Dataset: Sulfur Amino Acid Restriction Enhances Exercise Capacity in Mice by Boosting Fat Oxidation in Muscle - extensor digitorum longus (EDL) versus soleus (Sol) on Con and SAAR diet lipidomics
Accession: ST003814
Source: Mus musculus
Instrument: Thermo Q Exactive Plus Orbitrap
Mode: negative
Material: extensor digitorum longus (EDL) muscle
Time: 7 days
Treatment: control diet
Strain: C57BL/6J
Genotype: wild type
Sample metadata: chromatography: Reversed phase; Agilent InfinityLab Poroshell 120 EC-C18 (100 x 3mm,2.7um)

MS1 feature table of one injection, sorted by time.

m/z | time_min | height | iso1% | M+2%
894.584 | 13.83 | 1.3e5 | - | -
537.489 | 13.83 | 1.1e5 | - | -
725.641 | 13.85 | 7.9e5 | - | -
607.566 | 13.85 | 3.2e5 | 53 | -
983.875 | 13.85 | 3.0e5 | 70 | -
341.270 | 13.85 | 2.6e5 | - | -
800.525 | 13.85 | 2.4e5 | 41 | -
242.176 | 13.85 | 2.2e5 | - | -
767.544 | 13.85 | 1.9e5 | 42 | -
313.239 | 13.85 | 1.7e5 | - | -
769.670 | 13.85 | 1.7e5 | - | -
803.651 | 13.85 | 1.5e5 | - | -
704.021 | 13.85 | 1.4e5 | - | -
763.681 | 13.85 | 1.2e5 | - | -
243.160 | 13.85 | 1.1e5 | - | -
758.969 | 13.85 | 9.9e4 | - | -
755.651 | 13.85 | 9.8e4 | - | -
841.357 | 13.87 | 3.5e5 | 48 | -
967.882 | 13.87 | 2.4e5 | - | -
593.441 | 13.87 | 1.9e5 | - | -
839.818 | 13.87 | 1.8e5 | - | -
786.303 | 13.87 | 1.8e5 | - | -
760.297 | 13.87 | 1.1e5 | - | -
775.620 | 13.90 | 4.7e5 | 56 | -
956.846 | 13.90 | 3.0e5 | - | -
839.784 | 13.90 | 2.2e5 | - | -
437.342 | 13.90 | 1.5e5 | - | -
449.254 | 13.90 | 1.4e5 | - | -
227.129 | 13.90 | 1.1e5 | - | -
777.590 | 13.90 | 1.0e5 | - | -
553.484 | 13.90 | 9.9e4 | - | -
535.400 | 13.90 | 9.9e4 | - | -
693.606 | 13.90 | 9.2e4 | - | -
981.859 | 13.90 | 9.1e4 | - | -
922.578 | 13.92 | 5.6e5 | 48 | 31
824.560 | 13.92 | 5.6e5 | 52 | 96
425.364 | 13.92 | 5.5e5 | - | -
766.540 | 13.92 | 4.9e5 | - | -
395.389 | 13.92 | 4.7e5 | - | -
489.376 | 13.92 | 4.5e5 | - | -
902.592 | 13.92 | 4.1e5 | 48 | -
700.915 | 13.92 | 3.6e5 | - | -
692.324 | 13.92 | 3.5e5 | 36 | -
696.498 | 13.92 | 3.5e5 | 51 | -
693.640 | 13.92 | 3.2e5 | 47 | -
337.236 | 13.92 | 2.3e5 | - | -
647.597 | 13.92 | 2.3e5 | 52 | -
752.273 | 13.92 | 2.2e5 | - | -
365.267 | 13.92 | 1.8e5 | - | -
815.650 | 13.92 | 1.6e5 | - | -
771.625 | 13.92 | 1.6e5 | - | -
819.549 | 13.92 | 1.6e5 | - | -
720.657 | 13.92 | 1.2e5 | - | -
824.523 | 13.92 | 1.2e5 | - | -
937.607 | 13.92 | 1.1e5 | - | -
777.697 | 13.92 | 1.1e5 | - | -
819.707 | 13.92 | 1.0e5 | - | -
493.462 | 13.92 | 9.3e4 | - | -
315.181 | 13.92 | 8.9e4 | - | -
997.867 | 13.94 | 6.9e5 | 54 | 37
830.570 | 13.94 | 6.3e5 | 52 | -
830.534 | 13.94 | 6.2e5 | 56 | -
503.371 | 13.94 | 5.8e5 | - | -
742.538 | 13.94 | 5.6e5 | - | -
489.356 | 13.94 | 4.8e5 | - | -
497.359 | 13.94 | 3.6e5 | - | -
513.489 | 13.94 | 3.1e5 | 50 | -
665.610 | 13.94 | 3.0e5 | 56 | -
533.384 | 13.94 | 2.5e5 | - | -
818.533 | 13.94 | 2.2e5 | - | -
806.534 | 13.94 | 2.2e5 | - | -
496.363 | 13.94 | 2.0e5 | - | -
705.642 | 13.94 | 1.9e5 | 47 | -
788.624 | 13.94 | 1.7e5 | - | -
671.584 | 13.94 | 1.6e5 | - | -
874.593 | 13.94 | 1.6e5 | - | -
683.602 | 13.94 | 1.6e5 | - | -
733.565 | 13.94 | 1.5e5 | - | -
831.647 | 13.94 | 1.5e5 | - | -
769.571 | 13.94 | 1.4e5 | - | -
848.543 | 13.94 | 1.3e5 | - | -
231.087 | 13.94 | 1.3e5 | - | -
793.693 | 13.94 | 1.2e5 | - | -
423.222 | 13.94 | 1.0e5 | - | -
621.548 | 13.94 | 9.4e4 | - | -
819.640 | 13.94 | 9.1e4 | - | -
727.643 | 13.96 | 8.3e5 | 39 | -
797.603 | 13.96 | 7.5e5 | 68 | -
691.558 | 13.96 | 5.5e5 | 59 | 29
754.667 | 13.96 | 4.6e5 | 37 | -
751.581 | 13.96 | 3.2e5 | - | -
793.628 | 13.96 | 3.0e5 | 37 | -
777.528 | 13.96 | 2.7e5 | - | -
597.328 | 13.96 | 2.7e5 | 43 | -
745.529 | 13.96 | 2.7e5 | - | -
421.405 | 13.96 | 2.6e5 | - | -
972.593 | 13.96 | 2.6e5 | 62 | -
699.721 | 13.96 | 2.5e5 | - | -
663.629 | 13.96 | 1.7e5 | 72 | -
717.571 | 13.96 | 1.7e5 | - | -
439.358 | 13.96 | 1.6e5 | - | -
692.960 | 13.96 | 1.1e5 | - | -
792.621 | 13.99 | 3.1e5 | - | -
327.233 | 13.99 | 3.0e5 | 30 | -
756.554 | 13.99 | 2.5e5 | 45 | -
716.302 | 13.99 | 1.7e5 | - | -
996.789 | 13.99 | 1.3e5 | - | -
675.628 | 13.99 | 1.1e5 | - | -
474.286 | 13.99 | 1.0e5 | - | -
298.943 | 13.99 | 9.9e4 | - | -
650.620 | 13.99 | 9.6e4 | - | -
577.556 | 14.01 | 4.0e5 | 31 | -
460.330 | 14.01 | 2.4e5 | - | -
869.561 | 14.01 | 1.8e5 | - | -
940.390 | 14.01 | 1.4e5 | - | -
665.967 | 14.01 | 1.2e5 | - | -
942.568 | 14.01 | 1.1e5 | - | -
686.569 | 14.01 | 1.0e5 | - | -
766.518 | 14.03 | 7.0e5 | - | -
762.835 | 14.03 | 5.7e5 | 32 | -
533.421 | 14.03 | 5.7e5 | 38 | -
763.204 | 14.03 | 5.5e5 | 50 | -
709.430 | 14.03 | 4.1e5 | 67 | -
745.408 | 14.03 | 3.6e5 | 54 | -
870.602 | 14.03 | 3.2e5 | - | -
733.504 | 14.03 | 2.7e5 | 33 | -
991.491 | 14.03 | 2.7e5 | 59 | -
865.775 | 14.03 | 2.6e5 | - | -
844.549 | 14.03 | 2.3e5 | - | -
770.568 | 14.03 | 2.1e5 | - | -
853.580 | 14.03 | 1.9e5 | - | -
815.561 | 14.03 | 1.8e5 | - | -
862.430 | 14.03 | 1.8e5 | - | -
758.614 | 14.03 | 1.7e5 | 70 | -
453.395 | 14.03 | 1.4e5 | - | -
594.510 | 14.03 | 1.3e5 | - | -
776.581 | 14.03 | 1.2e5 | - | -
748.329 | 14.06 | 5.8e5 | 29 | -
948.595 | 14.06 | 5.1e5 | 65 | -
825.503 | 14.06 | 5.0e5 | 42 | -
615.441 | 14.06 | 3.1e5 | 55 | -
825.636 | 14.06 | 2.9e5 | 43 | -
601.428 | 14.06 | 2.7e5 | 52 | -
952.582 | 14.06 | 2.6e5 | 57 | -
593.588 | 14.06 | 2.2e5 | 43 | -
501.415 | 14.06 | 1.8e5 | - | -
804.618 | 14.06 | 1.5e5 | - | -
949.768 | 14.06 | 1.2e5 | - | -
676.280 | 14.08 | 8.0e5 | 29 | 42
871.623 | 14.08 | 6.4e5 | 59 | -
888.621 | 14.08 | 5.1e5 | 70 | -
700.904 | 14.08 | 3.5e5 | - | -
765.568 | 14.08 | 2.7e5 | - | -
715.569 | 14.08 | 1.5e5 | 72 | -
467.410 | 14.08 | 1.1e5 | - | -
767.569 | 14.08 | 1.1e5 | - | -
788.901 | 14.08 | 1.1e5 | - | -
354.346 | 14.08 | 9.0e4 | - | -
720.497 | 14.10 | 6.2e5 | 44 | -
699.732 | 14.10 | 4.8e5 | 33 | -
496.282 | 14.10 | 4.7e5 | 37 | -
732.497 | 14.10 | 4.6e5 | - | -
561.526 | 14.10 | 3.2e5 | 54 | -
683.594 | 14.10 | 2.8e5 | - | -
682.286 | 14.10 | 2.1e5 | - | -
456.270 | 14.10 | 2.0e5 | - | -
536.294 | 14.10 | 1.6e5 | - | -
556.301 | 14.10 | 1.6e5 | - | -
405.037 | 14.10 | 1.4e5 | - | -
560.279 | 14.10 | 1.3e5 | - | -
940.607 | 14.10 | 1.2e5 | - | -
742.982 | 14.10 | 1.2e5 | - | -
667.600 | 14.10 | 1.1e5 | - | -
841.806 | 14.10 | 1.0e5 | - | -
760.281 | 14.10 | 1.0e5 | - | -
609.584 | 14.10 | 9.4e4 | - | -
476.276 | 14.13 | 6.3e5 | 25 | -
456.087 | 14.13 | 3.7e5 | 31 | -
637.468 | 14.13 | 1.7e5 | - | -
540.271 | 14.13 | 1.5e5 | - | -
820.510 | 14.13 | 1.3e5 | - | -
803.610 | 14.15 | 3.3e5 | - | -
793.274 | 14.15 | 2.3e5 | - | -
791.862 | 14.15 | 2.2e5 | - | -
777.631 | 14.15 | 1.4e5 | - | -
766.617 | 14.15 | 9.1e4 | - | -
874.580 | 14.17 | 7.5e5 | 63 | 21
718.539 | 14.17 | 4.7e5 | - | -
924.597 | 14.17 | 3.8e5 | 50 | -
802.600 | 14.17 | 3.4e5 | - | -
757.611 | 14.17 | 2.6e5 | - | -
567.512 | 14.17 | 2.1e5 | 49 | -
786.568 | 14.17 | 1.4e5 | - | -
709.644 | 14.17 | 1.3e5 | - | -
612.522 | 14.17 | 1.1e5 | - | -
710.008 | 14.17 | 9.9e4 | - | -
820.548 | 14.17 | 9.8e4 | - | -
493.263 | 14.17 | 9.5e4 | - | -
523.310 | 14.20 | 8.3e5 | 46 | -
768.530 | 14.20 | 5.3e5 | 47 | -
778.560 | 14.20 | 4.6e5 | 62 | -
852.519 | 14.20 | 2.1e5 | - | -
501.395 | 14.20 | 2.1e5 | - | -
553.283 | 14.20 | 2.0e5 | - | -
407.390 | 14.20 | 1.7e5 | - | -
726.673 | 14.20 | 9.6e4 | - | -
381.229 | 14.20 | 9.0e4 | - | -
762.634 | 14.22 | 6.0e5 | - | -
577.448 | 14.22 | 3.2e5 | 48 | -
395.353 | 14.22 | 2.1e5 | - | -
561.416 | 14.22 | 1.9e5 | - | -
930.581 | 14.22 | 1.7e5 | 62 | -
479.446 | 14.22 | 1.4e5 | - | -
625.427 | 14.22 | 1.4e5 | - | -
997.767 | 14.22 | 1.4e5 | - | -
481.463 | 14.22 | 1.0e5 | - | -
966.764 | 14.22 | 9.3e4 | - | -
831.639 | 14.22 | 8.4e4 | - | -
787.815 | 14.24 | 6.7e5 | 49 | -
661.614 | 14.24 | 5.8e5 | 39 | -
851.523 | 14.24 | 2.3e5 | - | -
687.544 | 14.24 | 2.2e5 | 52 | -
620.525 | 14.24 | 2.0e5 | - | -
824.537 | 14.24 | 2.0e5 | - | -
559.437 | 14.24 | 1.7e5 | - | -
273.098 | 14.24 | 9.9e4 | - | -
672.498 | 14.26 | 6.8e5 | 43 | -
846.523 | 14.26 | 2.8e5 | 64 | -
815.627 | 14.26 | 1.5e5 | - | -
767.688 | 14.26 | 1.2e5 | - | -
800.582 | 14.29 | 7.4e5 | 51 | -
533.421 | 14.29 | 6.9e5 | 44 | -
593.442 | 14.29 | 5.8e5 | 46 | -
758.512 | 14.29 | 2.7e5 | - | -
589.557 | 14.29 | 1.8e5 | - | -
969.612 | 14.29 | 1.7e5 | 54 | -
207.139 | 14.29 | 9.1e4 | - | -
227.092 | 14.29 | 9.1e4 | - | -
915.598 | 14.31 | 4.3e5 | - | -
775.615 | 14.31 | 2.4e5 | 71 | -
683.608 | 14.31 | 1.4e5 | - | -
817.635 | 14.31 | 1.4e5 | - | -
663.567 | 14.31 | 1.0e5 | - | -
339.523 | 14.31 | 1.0e5 | - | -
247.170 | 14.31 | 9.7e4 | - | -
590.286 | 14.33 | 7.4e5 | 32 | -
563.541 | 14.33 | 2.0e5 | 43 | -
607.604 | 14.33 | 1.5e5 | - | -
291.160 | 14.33 | 1.5e5 | - | -
627.548 | 14.33 | 1.3e5 | - | -
421.330 | 14.33 | 1.2e5 | - | -
832.321 | 14.33 | 1.1e5 | - | -
793.693 | 14.33 | 9.2e4 | - | -
587.384 | 14.36 | 2.8e5 | - | -
341.109 | 14.36 | 1.9e5 | - | -
817.842 | 14.38 | 8.1e5 | - | -
719.654 | 14.38 | 2.1e5 | 51 | -
563.468 | 14.38 | 2.0e5 | - | -
639.483 | 14.38 | 1.6e5 | - | -
876.551 | 14.38 | 1.1e5 | - | -
821.565 | 14.40 | 7.5e5 | 56 | 19
690.510 | 14.40 | 5.6e5 | 47 | -
365.342 | 14.40 | 2.4e5 | - | -
904.607 | 14.40 | 1.7e5 | - | -
693.553 | 14.40 | 1.6e5 | - | -
793.629 | 14.40 | 1.6e5 | - | -
734.513 | 14.40 | 1.3e5 | - | -
777.697 | 14.40 | 1.0e5 | - | -
982.598 | 14.40 | 1.0e5 | - | -
567.500 | 14.40 | 9.4e4 | - | -
675.629 | 14.40 | 8.9e4 | - | -
239.129 | 14.40 | 8.7e4 | - | -
874.595 | 14.43 | 6.0e5 | 53 | -
826.593 | 14.43 | 3.4e5 | 66 | -
635.600 | 14.43 | 2.7e5 | 44 | -
680.317 | 14.43 | 2.5e5 | - | -
395.244 | 14.43 | 1.7e5 | - | -
630.463 | 14.43 | 1.7e5 | - | -
749.668 | 14.43 | 1.5e5 | - | -
726.586 | 14.43 | 1.4e5 | - | -
281.176 | 14.43 | 9.6e4 | - | -
223.134 | 14.43 | 8.6e4 | - | -
550.390 | 14.45 | 4.1e5 | 39 | -
786.280 | 14.45 | 1.7e5 | - | -
975.495 | 14.45 | 1.2e5 | - | -
442.406 | 14.45 | 9.0e4 | - | -
381.229 | 14.47 | 3.5e5 | - | -
881.609 | 14.47 | 3.0e5 | 48 | -
273.135 | 14.47 | 2.9e5 | - | -
808.599 | 14.47 | 1.2e5 | - | -
227.129 | 14.47 | 9.0e4 | - | -
809.510 | 14.50 | 4.5e5 | 50 | -
876.608 | 14.50 | 3.6e5 | 65 | -
691.663 | 14.50 | 2.1e5 | 64 | -
886.509 | 14.50 | 2.0e5 | - | -
479.447 | 14.50 | 1.6e5 | - | -
858.525 | 14.50 | 1.6e5 | - | -
441.250 | 14.50 | 1.6e5 | - | -
995.784 | 14.50 | 1.6e5 | - | -
223.028 | 14.50 | 1.5e5 | - | -
537.326 | 14.50 | 1.4e5 | - | -
220.147 | 14.52 | 4.6e5 | - | -
790.631 | 14.52 | 2.8e5 | - | -
745.889 | 14.52 | 2.2e5 | - | -
910.521 | 14.52 | 2.2e5 | - | -
775.644 | 14.52 | 1.9e5 | - | -
789.615 | 14.52 | 1.8e5 | - | -
697.173 | 14.52 | 1.4e5 | - | -
754.665 | 14.52 | 1.4e5 | - | -
481.426 | 14.52 | 1.4e5 | - | -
680.977 | 14.52 | 1.3e5 | - | -
662.914 | 14.52 | 1.3e5 | - | -
257.103 | 14.52 | 1.1e5 | - | -
643.552 | 14.52 | 1.0e5 | - | -
717.696 | 14.54 | 8.1e5 | 31 | -
852.612 | 14.54 | 8.1e5 | 40 | -
629.459 | 14.54 | 3.9e5 | - | -
728.522 | 14.54 | 3.9e5 | 73 | -
747.190 | 14.54 | 3.9e5 | - | -
279.164 | 14.54 | 3.1e5 | - | -
449.255 | 14.54 | 3.0e5 | - | -
718.953 | 14.54 | 2.5e5 | - | -
744.592 | 14.54 | 2.4e5 | - | -
503.264 | 14.54 | 2.4e5 | 23 | -
638.288 | 14.54 | 2.0e5 | - | -
804.473 | 14.54 | 2.0e5 | - | -
658.294 | 14.54 | 1.9e5 | - | -
755.473 | 14.54 | 1.9e5 | - | -
997.767 | 14.54 | 1.7e5 | - | -
337.311 | 14.54 | 1.6e5 | - | -
525.249 | 14.54 | 1.5e5 | - | -
679.982 | 14.54 | 1.5e5 | - | -
733.601 | 14.54 | 1.4e5 | - | -
383.353 | 14.54 | 1.1e5 | - | -
495.479 | 14.54 | 9.2e4 | - | -
864.554 | 14.57 | 8.2e5 | 57 | -
718.920 | 14.57 | 7.6e5 | 34 | -
806.593 | 14.57 | 7.4e5 | 44 | -
942.566 | 14.57 | 7.3e5 | 54 | -
704.299 | 14.57 | 7.0e5 | 28 | -
718.613 | 14.57 | 5.2e5 | 30 | -
309.174 | 14.57 | 4.7e5 | - | -
423.027 | 14.57 | 4.1e5 | - | -
804.516 | 14.57 | 3.5e5 | 46 | -
605.588 | 14.57 | 3.2e5 | 49 | -
780.333 | 14.57 | 3.2e5 | - | -
856.609 | 14.57 | 3.2e5 | 57 | -
906.630 | 14.57 | 2.9e5 | 61 | -
353.200 | 14.57 | 2.4e5 | - | -
598.274 | 14.57 | 1.9e5 | - | -
752.580 | 14.57 | 1.9e5 | - | -
257.239 | 14.57 | 1.7e5 | - | -
603.441 | 14.57 | 1.6e5 | - | -
753.580 | 14.57 | 1.5e5 | - | -
863.601 | 14.57 | 1.4e5 | - | -
662.968 | 14.57 | 1.3e5 | - | -
983.874 | 14.57 | 1.2e5 | - | -
693.678 | 14.57 | 1.2e5 | - | -
721.888 | 14.57 | 1.2e5 | - | -
257.139 | 14.57 | 1.1e5 | - | -
241.181 | 14.57 | 1.1e5 | - | -
591.463 | 14.57 | 1.1e5 | - | -
573.509 | 14.57 | 8.6e4 | - | -
802.538 | 14.59 | 8.4e5 | 68 | -
473.283 | 14.59 | 5.3e5 | 38 | -
411.384 | 14.59 | 2.0e5 | - | -
798.528 | 14.59 | 1.9e5 | - | -
817.308 | 14.59 | 1.8e5 | - | -
547.473 | 14.59 | 1.8e5 | - | -
578.268 | 14.59 | 1.7e5 | - | -
966.764 | 14.59 | 1.5e5 | - | -
836.541 | 14.59 | 1.4e5 | - | -
231.087 | 14.59 | 1.4e5 | - | -
981.769 | 14.59 | 1.4e5 | - | -
213.186 | 14.59 | 1.2e5 | - | -
227.093 | 14.59 | 1.1e5 | - | -
229.108 | 14.59 | 1.1e5 | - | -
572.481 | 14.61 | 8.7e5 | 37 | 25
501.395 | 14.61 | 7.4e5 | 38 | -
600.505 | 14.61 | 2.6e5 | - | -
303.233 | 14.61 | 1.4e5 | - | -
659.549 | 14.61 | 1.3e5 | - | -
271.119 | 14.61 | 1.2e5 | - | -
536.504 | 14.63 | 3.6e5 | 40 | -
855.535 | 14.63 | 2.8e5 | 44 | -
862.594 | 14.63 | 2.6e5 | - | -
771.839 | 14.63 | 2.0e5 | - | -
894.446 | 14.63 | 1.9e5 | - | -
773.201 | 14.63 | 1.4e5 | - | -
259.119 | 14.63 | 1.0e5 | - | -
878.592 | 14.66 | 8.1e5 | 61 | -
895.580 | 14.66 | 4.9e5 | 52 | -
891.738 | 14.66 | 2.8e5 | - | -
721.672 | 14.66 | 2.7e5 | 46 | -
686.515 | 14.66 | 1.6e5 | 54 | -
845.382 | 14.66 | 1.5e5 | - | -
625.427 | 14.66 | 9.4e4 | - | -
550.390 | 14.68 | 3.6e5 | - | -
867.659 | 14.68 | 1.2e5 | - | -
454.369 | 14.68 | 9.1e4 | - | -
